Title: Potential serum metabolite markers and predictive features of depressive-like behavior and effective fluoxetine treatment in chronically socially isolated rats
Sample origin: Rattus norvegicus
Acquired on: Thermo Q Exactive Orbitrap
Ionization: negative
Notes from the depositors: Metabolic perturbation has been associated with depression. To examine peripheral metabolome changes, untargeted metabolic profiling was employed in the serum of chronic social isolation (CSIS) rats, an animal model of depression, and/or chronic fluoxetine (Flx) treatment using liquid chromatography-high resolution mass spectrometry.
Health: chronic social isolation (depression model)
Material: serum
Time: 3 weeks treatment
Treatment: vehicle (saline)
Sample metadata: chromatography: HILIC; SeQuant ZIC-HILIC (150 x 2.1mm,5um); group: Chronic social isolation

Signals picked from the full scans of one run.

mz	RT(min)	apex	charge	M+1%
302.073	10.25	2.8e5	-	-
375.114	10.25	2.1e5	-	-
115.005	10.25	1.7e5	-	-
120.014	10.25	1.6e5	-	-
131.073	10.25	1.5e5	-	-
130.931	10.25	5.4e4	-	-
160.898	10.25	5.4e4	-	-
132.869	10.31	4.9e5	-	-
86.000	10.31	2.6e5	-	-
140.987	10.31	1.4e5	-	-
135.037	10.31	1.3e5	-	-
102.958	10.31	1.2e5	-	-
568.362	10.31	8.2e4	1	30
92.929	10.31	8.2e4	-	-
156.068	10.31	5.9e4	-	-
588.330	10.31	4.5e4	-	-
84.991	10.31	3.0e4	-	-
129.057	10.36	2.9e5	-	-
164.837	10.36	2.6e5	-	-
155.875	10.36	1.7e5	-	-
271.067	10.36	1.2e5	-	-
157.873	10.36	8.3e4	-	-
96.010	10.36	7.1e4	-	-
94.926	10.36	4.8e4	-	-
158.848	10.36	4.2e4	-	-
119.948	10.36	3.2e4	-	-
174.042	10.36	2.6e4	-	-
142.052	10.36	2.1e4	-	-
87.012	10.36	2.0e4	-	-
178.881	10.36	1.7e4	-	-
82.955	10.42	2.4e5	-	-
130.052	10.42	1.5e5	-	-
192.989	10.42	9.6e4	-	-
146.967	10.42	4.2e4	-	-
248.922	10.42	3.9e4	-	-
170.834	10.42	3.4e4	-	-
256.086	10.42	3.0e4	-	-
168.837	10.42	2.9e4	-	-
89.037	10.42	2.8e4	-	-
138.861	10.42	2.6e4	-	-
89.008	10.42	2.4e4	-	-
180.974	10.42	2.1e4	-	-
89.039	10.42	1.8e4	-	-
121.006	10.42	1.7e4	-	-
110.001	10.42	1.6e4	-	-
123.010	10.42	1.4e4	-	-
80.917	10.42	1.3e4	-	-
187.943	10.48	2.6e5	-	-
232.931	10.48	1.8e5	1	19
66.010	10.48	1.0e5	-	-
229.937	10.48	8.9e4	-	-
221.013	10.48	7.1e4	-	-
84.952	10.48	6.8e4	-	-
83.025	10.48	6.4e4	-	-
186.935	10.48	5.9e4	-	-
275.958	10.48	4.1e4	-	-
135.972	10.48	3.5e4	-	-
157.932	10.48	2.8e4	-	-
208.935	10.48	2.6e4	-	-
175.943	10.48	2.5e4	-	-
249.942	10.48	1.9e4	-	-
151.041	10.48	1.9e4	-	-
267.953	10.48	1.8e4	-	-
135.077	10.48	1.7e4	-	-
69.009	10.48	1.6e4	-	-
229.119	10.48	1.1e4	-	-
99.927	10.53	5.5e5	-	-
132.068	10.53	4.8e5	-	-
89.022	10.53	3.1e5	-	-
98.950	10.53	3.0e5	-	-
171.948	10.53	2.6e5	-	-
101.935	10.53	2.1e5	-	-
173.963	10.53	2.1e5	-	-
220.008	10.53	1.8e5	-	-
201.958	10.53	1.6e5	-	-
229.953	10.53	1.4e5	-	-
117.930	10.53	1.2e5	-	-
278.124	10.53	1.2e5	-	-
135.037	10.53	8.6e4	-	-
157.013	10.53	8.6e4	-	-
203.018	10.53	6.2e4	-	-
234.955	10.53	5.7e4	-	-
245.947	10.53	5.3e4	-	-
96.961	10.53	5.0e4	-	-
142.930	10.53	4.9e4	-	-
114.935	10.53	4.7e4	-	-
142.945	10.53	4.0e4	-	-
191.057	10.53	3.0e4	-	-
192.929	10.53	3.0e4	-	-
174.957	10.53	2.9e4	-	-
118.929	10.53	2.7e4	-	-
126.032	10.53	2.4e4	-	-
183.005	10.53	2.1e4	-	-
78.919	10.53	1.9e4	-	-
157.052	10.53	1.6e4	-	-
211.109	10.53	1.4e4	-	-
128.046	10.53	1.3e4	-	-
91.029	10.58	3.3e5	-	-
111.021	10.58	2.3e5	-	-
303.083	10.58	1.6e5	-	-
224.078	10.58	2.9e4	-	-
138.032	10.58	2.6e4	-	-
140.036	10.58	2.4e4	-	-
94.973	10.58	2.0e4	-	-
135.021	10.58	1.9e4	-	-
115.016	10.58	1.5e4	-	-
171.104	10.58	1.4e4	-	-
130.060	10.64	2.1e4	-	-
245.114	10.70	1.7e5	-	-
218.992	10.70	8.7e4	-	-
217.120	10.70	7.1e4	-	-
89.010	10.70	1.7e4	-	-
374.026	10.75	5.5e5	-	-
709.872	10.75	4.2e5	-	-
118.932	10.75	2.3e5	-	-
128.923	10.75	1.1e5	-	-
448.831	10.75	1.0e5	-	-
128.943	10.75	7.9e4	-	-
128.976	10.75	6.5e4	-	-
372.812	10.75	4.2e4	-	-
618.752	10.75	3.9e4	-	-
366.867	10.75	3.8e4	-	-
309.023	10.75	3.6e4	-	-
386.914	10.75	2.8e4	-	-
554.837	10.75	2.3e4	-	-
636.725	10.81	5.6e5	-	-
468.801	10.81	4.7e5	-	-
720.686	10.81	4.5e5	-	-
384.839	10.81	4.3e5	-	-
759.670	10.81	3.8e5	-	-
758.671	10.81	3.3e5	-	-
884.613	10.81	3.2e5	-	-
804.648	10.81	3.1e5	-	-
793.834	10.81	2.8e5	-	-
886.611	10.81	2.7e5	-	-
300.878	10.81	2.3e5	-	-
675.708	10.81	2.0e5	-	-
844.630	10.81	1.7e5	-	-
340.908	10.81	1.4e5	-	-
795.832	10.81	1.4e5	-	-
424.870	10.81	1.4e5	-	-
508.831	10.81	1.3e5	-	-
280.908	10.81	1.3e5	-	-
142.976	10.81	1.0e5	-	-
532.792	10.81	9.8e4	-	-
592.793	10.81	9.3e4	-	-
478.821	10.81	9.2e4	-	-
256.947	10.81	8.6e4	-	-
132.963	10.81	8.3e4	-	-
120.929	10.81	7.4e4	-	-
616.754	10.81	7.4e4	-	-
170.971	10.81	6.3e4	-	-
676.755	10.81	6.3e4	-	-
394.859	10.81	6.3e4	-	-
286.853	10.81	5.3e4	-	-
370.815	10.81	5.2e4	-	-
74.222	10.81	5.0e4	-	-
84.970	10.81	4.9e4	-	-
700.716	10.81	4.6e4	-	-
426.868	10.81	4.6e4	-	-
510.829	10.81	4.6e4	-	-
454.776	10.81	4.1e4	-	-
594.791	10.81	4.0e4	-	-
538.737	10.81	4.0e4	-	-
534.791	10.81	3.6e4	-	-
342.906	10.81	3.6e4	-	-
470.875	10.81	3.4e4	-	-
456.774	10.81	3.3e4	-	-
540.735	10.81	3.3e4	-	-
202.893	10.81	2.6e4	-	-
122.001	10.81	2.3e4	-	-
450.829	10.81	2.2e4	-	-
187.003	10.81	2.2e4	-	-
364.869	10.86	1.0e5	-	-
128.921	10.86	9.4e4	-	-
128.979	10.86	4.1e4	-	-
233.155	10.86	2.6e4	-	-
302.952	10.86	1.6e4	-	-
196.948	10.92	8.6e4	-	-
115.053	10.92	6.9e4	-	-
358.851	10.92	5.2e4	-	-
442.813	10.92	3.9e4	-	-
399.854	10.92	3.9e4	-	-
101.025	10.97	4.3e5	-	-
697.312	10.97	3.3e5	-	-
132.068	10.97	2.3e5	-	-
89.036	10.97	4.0e4	-	-
194.925	10.97	1.5e4	-	-
263.097	11.02	3.1e5	-	-
140.037	11.02	2.5e4	-	-
89.023	11.08	3.1e5	-	-
269.088	11.08	2.9e5	-	-
186.089	11.08	2.0e5	-	-
243.968	11.08	2.0e5	-	-
221.013	11.08	1.1e5	-	-
132.869	11.08	9.8e4	-	-
315.093	11.08	8.7e4	-	-
96.010	11.08	6.0e4	-	-
155.875	11.08	4.6e4	-	-
207.969	11.14	3.0e5	-	-
99.927	11.14	6.1e4	-	-
98.950	11.14	5.0e4	-	-
90.031	11.14	2.9e4	-	-
173.963	11.14	2.8e4	-	-
155.953	11.14	1.8e4	-	-
191.996	11.19	5.7e5	-	-
106.982	11.19	3.4e5	-	-
159.079	11.19	8.9e4	-	-
66.010	11.19	8.0e4	-	-
232.932	11.19	6.2e4	-	-
138.021	11.19	4.7e4	-	-
89.014	11.19	4.4e4	-	-
150.999	11.19	4.3e4	-	-
160.063	11.24	5.1e5	-	-
117.021	11.24	2.6e5	-	-
123.971	11.24	1.8e5	-	-
304.071	11.24	1.4e5	-	-
230.997	11.24	1.4e5	-	-
171.948	11.24	9.1e4	-	-
187.943	11.24	8.9e4	-	-
115.005	11.24	8.8e4	-	-
112.042	11.24	3.7e4	-	-
189.932	11.24	1.7e4	-	-
105.021	11.30	3.8e5	-	-
293.176	11.30	1.3e5	-	-
144.031	11.30	1.3e5	-	-
131.047	11.30	1.1e5	-	-
215.034	11.30	9.9e4	-	-
83.025	11.30	7.9e4	-	-
191.057	11.30	5.8e4	-	-
140.987	11.30	5.8e4	-	-
126.021	11.30	4.8e4	-	-
178.045	11.30	4.5e4	-	-
159.067	11.30	3.8e4	-	-
203.937	11.30	2.2e4	-	-
96.961	11.30	2.1e4	-	-
173.083	11.30	2.1e4	-	-
76.012	11.30	2.0e4	-	-
89.044	11.35	2.7e5	-	-
71.014	11.35	2.2e5	-	-
89.047	11.35	8.4e4	-	-
138.032	11.35	3.8e4	-	-
84.991	11.35	3.2e4	-	-
112.053	11.41	5.7e5	-	-
100.935	11.41	1.7e5	-	-
65.435	11.46	5.8e5	-	-
102.958	11.46	3.0e5	-	-
80.543	11.46	1.7e5	-	-
112.996	11.46	1.4e5	-	-
180.963	11.46	1.1e5	-	-
144.925	11.46	9.5e4	-	-
112.999	11.46	9.2e4	-	-
115.922	11.46	8.9e4	-	-
225.000	11.51	4.2e5	-	-
84.991	11.51	3.4e5	-	-
127.003	11.51	2.9e5	-	-
732.383	11.51	2.2e5	-	-
79.239	11.51	1.7e5	-	-
664.396	11.51	1.7e5	-	-
62.241	11.51	1.5e5	-	-
194.989	11.51	1.4e5	-	-
154.997	11.51	1.2e5	-	-
130.231	11.51	1.0e5	-	-
510.881	11.51	7.0e4	-	-
67.987	11.51	4.4e4	-	-
861.350	11.57	5.7e5	2	87
330.964	11.57	5.6e5	-	-
765.874	11.57	5.6e5	-	-
738.888	11.57	5.0e5	-	-
799.869	11.57	5.0e5	-	-
629.900	11.57	4.7e5	-	-
806.876	11.57	4.5e5	-	-
88.099	11.57	4.2e5	-	-
428.961	11.57	3.4e5	-	-
112.994	11.57	3.3e5	-	-
316.967	11.57	3.3e5	-	-
262.976	11.57	2.9e5	-	-
112.954	11.57	2.8e5	-	-
564.937	11.57	2.8e5	-	-
894.842	11.57	2.7e5	-	-
496.949	11.57	2.7e5	-	-
632.925	11.57	2.3e5	-	-
712.893	11.57	2.3e5	-	-
76.767	11.57	2.1e5	-	-
867.856	11.57	1.9e5	-	-
766.376	11.57	1.9e5	-	-
69.212	11.57	1.7e5	-	-
787.889	11.57	1.7e5	-	-
84.322	11.57	1.6e5	-	-
800.369	11.57	1.6e5	-	-
595.906	11.57	1.6e5	-	-
374.906	11.57	1.6e5	-	-
96.236	11.57	1.3e5	-	-
112.978	11.57	1.3e5	-	-
644.905	11.57	1.3e5	-	-
874.864	11.57	1.3e5	-	-
555.406	11.57	1.3e5	2	59
238.932	11.57	1.2e5	-	-
746.886	11.57	1.2e5	-	-
113.234	11.57	1.1e5	-	-
630.402	11.57	1.1e5	-	-
147.228	11.57	1.1e5	-	-
610.911	11.57	9.9e4	-	-
306.919	11.57	9.9e4	-	-
394.891	11.57	6.2e4	-	-
326.903	11.57	4.8e4	-	-
554.904	11.62	5.6e5	1	13
292.987	11.62	4.1e5	-	-
651.912	11.62	3.2e5	-	-
384.961	11.62	2.7e5	-	-
113.020	11.62	2.4e5	-	-
833.862	11.62	2.2e5	-	-
700.912	11.62	1.9e5	-	-
698.389	11.62	1.8e5	-	-
678.899	11.62	1.5e5	-	-
780.880	11.62	1.2e5	-	-
72.988	11.62	1.0e5	-	-
248.978	11.62	1.0e5	-	-
442.894	11.62	9.6e4	-	-
814.874	11.62	7.0e4	-	-
360.974	11.68	4.7e5	-	-
112.956	11.68	3.4e5	-	-
248.943	11.68	1.6e5	-	-
68.995	11.68	1.1e5	-	-
768.899	11.68	1.1e5	-	-
104.955	11.68	8.5e4	-	-
820.382	11.73	4.5e5	-	-
113.000	11.73	1.8e5	-	-
112.995	11.73	1.5e5	-	-
195.039	11.73	1.1e5	-	-
455.102	11.79	1.1e5	-	-
112.975	11.84	1.5e5	-	-
203.018	11.84	8.4e4	-	-
112.977	11.84	8.4e4	-	-
113.004	11.84	7.9e4	-	-
89.016	11.84	4.9e4	-	-
89.048	11.89	8.0e4	-	-
170.945	11.89	6.6e4	-	-
68.995	11.89	4.9e4	-	-
189.089	11.95	5.2e5	-	-
125.019	11.95	4.2e5	1	10
325.063	11.95	1.8e5	-	-
393.050	11.95	1.4e5	-	-
461.038	11.95	1.4e5	-	-
180.060	11.95	1.0e5	-	-
158.083	11.95	5.0e4	-	-
126.032	11.95	3.6e4	-	-
230.040	12.00	3.1e5	-	-
125.037	12.00	2.9e5	-	-
109.042	12.00	2.8e5	-	-
89.022	12.00	2.3e5	-	-
167.045	12.00	2.1e5	-	-
314.097	12.00	8.2e4	-	-
173.094	12.00	7.3e4	-	-
89.034	12.00	5.8e4	-	-
98.026	12.00	5.7e4	-	-
138.032	12.00	5.1e4	-	-
86.025	12.00	4.8e4	-	-
89.014	12.00	4.8e4	-	-
116.037	12.00	4.7e4	-	-
144.068	12.00	4.6e4	-	-
230.997	12.00	4.3e4	-	-
82.030	12.00	4.1e4	-	-
114.057	12.00	3.4e4	-	-
387.114	12.06	2.1e5	-	-
73.971	12.06	9.9e4	-	-
89.016	12.06	6.0e4	-	-
221.067	12.06	4.8e4	-	-
162.050	12.06	4.7e4	-	-
190.929	12.11	5.8e5	-	-
146.940	12.11	2.4e5	-	-
235.926	12.11	1.9e5	-	-
166.035	12.11	1.7e5	-	-
192.930	12.11	1.3e5	-	-
258.916	12.11	8.6e4	-	-
261.023	12.11	8.6e4	-	-
263.038	12.11	5.6e4	-	-
540.330	12.11	3.2e4	-	-
123.063	12.11	2.4e4	-	-
75.009	12.16	4.4e5	-	-
272.086	12.16	3.6e5	-	-
86.000	12.16	2.3e5	-	-
267.021	12.16	1.6e5	-	-
299.097	12.16	1.4e5	-	-
96.010	12.16	7.9e4	-	-
243.060	12.16	5.2e4	-	-
292.065	12.16	3.1e4	-	-
156.006	12.16	1.3e4	-	-
145.099	12.22	5.8e5	-	-
285.082	12.22	4.8e5	-	-
284.099	12.22	3.7e5	-	-
133.015	12.22	3.2e5	-	-
61.988	12.22	3.2e5	-	-
240.011	12.22	3.2e5	-	-
72.009	12.22	2.8e5	-	-
149.046	12.22	2.7e5	-	-
147.031	12.22	2.6e5	-	-
235.067	12.22	2.2e5	-	-
105.034	12.22	1.8e5	-	-
132.045	12.22	1.6e5	-	-
